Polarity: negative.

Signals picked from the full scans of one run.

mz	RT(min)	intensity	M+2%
540.903	1.71	6.1e0	-
692.013	1.72	3.4e1	-
852.939	1.72	1.7e1	-
1153.019	1.72	1.3e1	-
183.013	1.72	1.2e1	-
661.062	1.73	3.2e1	-
508.915	1.73	3.2e1	-
266.897	1.73	2.7e1	-
399.999	1.73	2.2e1	-
452.955	1.73	2.0e1	-
276.985	1.73	1.5e1	-
134.974	1.73	1.3e1	-
496.037	1.73	9.1e0	-
346.812	1.73	2.0e1	-
458.945	1.73	1.9e1	-
744.009	1.73	1.0e1	-
247.840	1.74	1.0e1	-
388.041	1.76	3.5e1	-
145.050	1.76	8.0e0	-
115.004	1.77	7.1e0	-
513.936	1.77	5.1e0	-
1097.335	1.78	1.8e1	-
565.042	1.78	2.5e1	-
183.016	1.78	1.7e1	-
585.034	1.78	7.1e0	-
209.894	1.78	5.1e0	-
520.066	1.79	7.8e0	-
521.082	1.79	6.1e0	-
229.020	1.80	7.1e0	-
620.016	1.81	1.1e1	-
111.009	1.81	9.1e0	-
421.113	1.81	8.1e0	-
122.897	1.81	6.1e0	-
323.104	1.81	4.1e0	-
128.034	1.82	2.3e1	-
120.998	1.82	1.2e1	-
649.064	1.82	1.0e1	-
100.079	1.82	4.1e0	-
629.183	1.83	7.1e0	-
312.115	1.84	4.1e1	-
1177.294	1.84	6.1e0	-
116.929	1.84	2.2e1	-
103.917	1.84	1.0e1	-
540.078	1.86	7.1e0	-
765.228	1.87	3.4e1	-
309.125	1.88	3.2e1	-
455.132	1.88	1.0e1	-
1340.413	1.89	2.2e1	-
667.066	1.89	3.7e1	-
172.957	1.89	2.0e1	-
162.897	1.90	8.1e0	-
361.028	1.90	7.1e0	-
117.018	1.91	1.8e1	-
1059.342	1.91	1.1e1	-
100.041	1.91	1.1e1	-
326.106	1.93	3.3e1	-
520.081	1.93	3.0e1	-
152.905	1.93	1.2e1	-
142.049	1.93	5.1e0	-
742.079	1.93	4.1e0	-
412.147	1.95	1.0e1	-
340.104	1.96	1.9e1	-
613.147	1.97	2.9e1	-
161.051	1.97	2.4e1	-
1007.812	1.97	1.8e1	-
568.075	1.97	1.6e1	-
696.126	1.97	7.1e0	-
161.046	1.98	2.1e1	-
186.024	1.98	1.7e1	-
102.946	1.98	1.6e1	-
1548.517	1.98	9.1e0	-
137.013	2.00	3.8e1	-
1007.285	2.00	2.3e1	-
178.981	2.00	7.1e0	-
1008.307	2.01	2.3e1	-
343.106	2.01	2.1e1	-
700.118	2.02	1.4e1	-
1160.342	2.03	2.0e1	-
134.986	2.03	6.1e0	-
133.051	2.04	2.9e1	-
1313.877	2.04	2.4e1	-
620.028	2.04	7.7e0	-
1314.912	2.04	6.1e0	-
686.205	2.05	2.4e1	-
1313.392	2.05	1.8e1	-
926.276	2.05	1.7e1	-
629.199	2.05	1.2e1	-
1233.411	2.05	9.1e0	-
1467.916	2.05	6.1e0	-
130.087	2.06	2.9e1	-
677.217	2.06	5.1e0	-
1467.471	2.06	1.9e1	-
113.025	2.06	1.5e1	-
1191.385	2.06	1.1e1	-
306.080	2.07	2.2e1	-
1241.423	2.07	7.1e0	-
1080.317	2.08	1.8e1	-
582.167	2.08	1.7e1	-
114.944	2.08	4.1e0	-
1079.323	2.09	4.0e1	-
